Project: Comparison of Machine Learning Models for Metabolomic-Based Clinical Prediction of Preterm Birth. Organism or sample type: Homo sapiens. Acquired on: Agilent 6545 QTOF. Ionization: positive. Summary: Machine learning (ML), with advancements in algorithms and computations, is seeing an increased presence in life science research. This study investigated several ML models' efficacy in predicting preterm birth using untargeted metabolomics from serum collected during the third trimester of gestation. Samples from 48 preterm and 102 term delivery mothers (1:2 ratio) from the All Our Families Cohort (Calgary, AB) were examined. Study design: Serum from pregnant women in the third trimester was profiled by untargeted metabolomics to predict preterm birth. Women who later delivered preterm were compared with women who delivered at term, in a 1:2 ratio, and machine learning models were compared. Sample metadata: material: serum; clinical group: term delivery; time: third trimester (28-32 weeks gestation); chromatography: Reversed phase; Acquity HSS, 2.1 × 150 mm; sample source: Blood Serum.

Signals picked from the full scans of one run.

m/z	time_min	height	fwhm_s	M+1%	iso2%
305.096	3.58	1.0e3	2	-	-
96.520	3.58	9.5e2	4	-	-
261.064	3.58	9.2e2	4	-	-
327.078	3.58	8.3e2	2	-	-
180.099	3.58	3.8e3	4	-	-
270.123	3.58	3.1e3	3	-	-
545.292	3.58	2.6e3	6	27	-
543.285	3.58	2.4e3	5	21	-
131.036	3.58	1.3e3	4	-	-
240.158	3.58	8.4e2	3	-	-
617.313	3.59	1.6e3	12	-	-
410.227	3.59	2.7e3	6	-	-
158.117	3.59	2.3e3	4	-	-
148.112	3.59	1.6e3	3	-	-
200.127	3.59	1.3e3	3	-	-
165.138	3.59	9.3e2	3	-	-
418.225	3.60	3.0e3	12	19	-
101.950	3.60	1.1e3	62	-	-
126.091	3.60	9.6e2	4	-	-
221.078	3.60	5.0e3	7	-	-
182.081	3.60	2.3e3	5	-	-
109.041	3.60	7.1e2	4	-	-
154.084	3.61	2.1e3	3	-	-
275.135	3.61	1.6e3	9	-	-
263.080	3.61	1.1e3	6	-	-
159.065	3.61	9.3e2	3	-	-
211.057	3.61	7.2e2	4	-	-
132.102	3.61	1.7e3	4	-	-
212.090	3.61	7.2e2	5	-	-
229.104	3.62	3.9e3	3	10	-
303.140	3.62	2.6e3	4	13	-
239.088	3.62	2.2e3	4	-	-
168.100	3.62	1.5e3	4	-	-
208.094	3.62	9.5e2	4	-	-
194.079	3.63	1.0e3	4	-	-
345.150	3.63	9.5e2	7	-	-
142.976	3.63	8.6e2	42	-	-
374.203	3.63	8.3e2	3	-	-
316.210	3.63	7.3e2	3	-	-
515.281	3.63	7.9e2	3	-	-
478.250	3.64	3.2e3	5	-	-
189.123	3.64	2.3e3	3	16	-
208.133	3.65	1.9e3	4	-	-
437.224	3.65	7.8e2	3	-	-
245.099	3.66	5.2e3	8	10	-
117.549	3.66	3.3e3	4	-	-
76.523	3.66	2.2e3	4	-	-
153.578	3.66	2.1e3	3	-	-
125.535	3.66	1.5e3	4	-	-
97.537	3.66	1.1e3	4	-	-
122.546	3.66	8.8e2	4	-	-
152.038	3.66	7.5e2	3	-	-
102.091	3.67	4.1e3	4	-	-
133.065	3.67	2.7e3	3	-	-
96.080	3.67	2.5e3	4	-	-
311.126	3.67	2.1e3	3	18	-
124.007	3.67	1.5e3	4	-	-
171.099	3.67	1.3e3	4	-	-
214.015	3.67	1.0e3	3	-	-
106.041	3.67	1.0e3	4	-	-
239.070	3.67	9.4e2	3	-	-
413.214	3.67	2.6e3	7	-	-
212.118	3.67	9.2e2	3	-	-
158.096	3.68	1.9e3	5	-	-
234.109	3.68	1.6e3	4	-	-
155.154	3.69	1.2e3	5	-	-
531.313	3.70	9.6e2	2	32	-
344.156	3.70	1.6e3	3	-	-
184.097	3.70	9.7e2	3	-	-
265.153	3.70	8.0e2	4	-	-
287.160	3.71	1.0e3	6	36	-
213.110	3.71	4.0e3	5	-	-
283.174	3.71	1.3e3	4	-	-
161.064	3.71	9.8e2	3	-	-
90.976	3.71	8.8e2	10	-	-
177.051	3.71	8.3e2	11	-	-
238.104	3.72	1.6e3	4	-	-
131.049	3.72	1.2e3	4	-	-
255.087	3.72	9.2e2	4	-	-
259.114	3.72	3.8e3	3	12	-
209.137	3.72	2.0e3	3	-	-
271.114	3.73	2.8e3	11	-	-
81.017	3.73	1.6e3	3	-	-
95.085	3.74	4.9e3	4	-	-
225.043	3.74	2.6e3	3	-	-
207.062	3.74	2.1e3	6	-	-
249.070	3.74	2.5e3	6	-	-
543.277	3.74	2.3e3	19	26	-
187.096	3.74	2.2e3	4	-	-
151.076	3.74	1.9e3	4	-	-
243.053	3.74	1.4e3	5	-	-
240.120	3.74	1.4e3	3	-	-
163.073	3.74	1.3e3	4	-	-
335.157	3.74	9.5e2	4	-	-
142.544	3.74	8.8e2	4	-	-
169.086	3.75	3.8e3	3	10	-
133.538	3.75	1.7e3	6	-	-
200.089	3.75	1.1e3	3	-	-
273.129	3.75	9.4e2	5	-	-
352.221	3.76	1.5e3	3	25	-
159.112	3.77	2.8e3	3	13	-
129.101	3.77	2.0e3	4	-	-
245.099	3.77	3.9e3	4	10	-
239.138	3.77	2.8e3	3	19	-
154.086	3.77	9.6e2	3	-	-
319.135	3.78	3.9e3	3	-	-
180.099	3.78	3.2e3	6	-	-
211.143	3.78	9.9e2	3	-	-
195.098	3.79	3.0e3	8	-	-
155.106	3.79	1.4e3	3	-	-
359.166	3.79	1.0e3	4	-	-
343.030	3.79	8.5e2	3	-	-
190.084	3.79	2.5e3	3	-	-
105.070	3.79	7.1e2	7	-	-
448.240	3.80	2.7e3	6	-	-
193.084	3.80	2.0e3	10	-	-
388.182	3.80	1.2e3	5	-	-
520.261	3.80	1.1e3	5	-	-
446.225	3.80	9.5e2	16	-	-
617.313	3.81	2.5e3	4	29	-
464.235	3.81	2.4e3	3	56	-
144.102	3.81	2.0e3	3	-	-
125.107	3.81	1.3e3	4	-	-
472.218	3.81	1.1e3	3	45	-
293.099	3.81	9.3e2	5	-	-
475.226	3.81	8.0e2	3	53	-
410.227	3.81	7.5e2	4	-	-
171.112	3.81	3.3e3	3	-	-
315.147	3.81	2.5e3	4	57	-
484.259	3.81	1.2e3	14	-	-
432.208	3.81	1.1e3	3	-	-
283.114	3.81	1.0e3	7	-	-
905.480	3.81	7.9e2	3	47	-
408.247	3.81	7.7e2	12	-	-
197.078	3.82	5.3e3	6	9	-
589.319	3.82	4.9e3	19	27	6
556.308	3.82	2.6e3	6	-	-
178.083	3.82	2.5e3	3	-	-
344.156	3.82	1.0e3	3	-	-
165.091	3.82	7.4e2	3	-	-
102.091	3.82	3.5e3	4	-	-
156.102	3.82	9.5e2	5	-	-
229.104	3.83	4.8e3	4	10	-
239.088	3.83	2.1e3	9	14	-
501.266	3.83	1.8e3	7	-	-
295.128	3.83	1.3e3	4	-	-
197.127	3.83	7.7e2	3	-	-
483.256	3.84	4.8e3	14	-	-
505.300	3.84	3.3e3	12	26	-
243.083	3.84	2.1e3	6	-	-
144.080	3.84	1.3e3	4	-	-
139.075	3.84	1.1e3	5	-	-
118.065	3.85	1.1e3	3	-	-
245.135	3.85	9.5e2	4	-	-
146.059	3.85	1.4e3	5	-	-
291.130	3.85	9.0e2	5	-	-
361.172	3.85	8.2e2	3	-	-
575.302	3.86	7.8e2	7	-	-
225.073	3.87	3.8e3	14	-	-
215.089	3.87	3.0e3	3	-	-
285.130	3.87	2.2e3	4	12	22
185.115	3.87	1.7e3	3	-	-
168.019	3.87	1.5e3	3	-	-
202.180	3.87	1.3e3	4	-	-
153.090	3.87	8.0e2	6	-	-
195.098	3.88	4.5e3	4	-	-
307.127	3.88	2.2e3	9	-	-
524.282	3.88	1.6e3	3	28	-
253.155	3.89	3.2e3	4	14	-
138.091	3.89	1.5e3	3	-	-
196.095	3.89	1.3e3	4	-	-
193.046	3.90	2.0e3	4	-	-
250.083	3.90	1.3e3	5	-	-
258.206	3.90	1.1e3	3	-	-
171.065	3.90	1.1e3	5	-	-
308.109	3.90	1.2e3	3	-	-
257.135	3.90	9.7e2	8	-	-
233.126	3.91	4.7e3	3	-	-
199.057	3.91	1.9e3	3	-	-
330.177	3.91	2.6e3	3	17	-
240.159	3.91	7.1e2	3	-	-
246.169	3.92	4.7e3	3	15	-
122.096	3.92	4.3e3	10	-	-
243.119	3.92	3.1e3	8	15	-
359.166	3.92	1.1e3	6	-	-
280.122	3.92	8.2e2	7	-	-
179.127	3.92	3.0e3	3	-	-
125.107	3.92	1.5e3	3	-	-
144.102	3.93	3.2e3	4	7	-
88.039	3.93	1.2e3	3	-	-
228.113	3.93	1.0e3	3	-	-
185.012	3.93	7.4e2	3	-	-
125.059	3.93	4.1e3	3	9	-
190.084	3.93	2.5e3	3	-	-
191.029	3.93	2.2e3	3	-	-
147.041	3.93	1.6e3	2	-	-
650.312	3.93	1.5e3	3	34	-
445.230	3.93	1.3e3	5	-	-
125.541	3.93	1.0e3	6	-	-
352.221	3.93	7.1e2	3	-	-
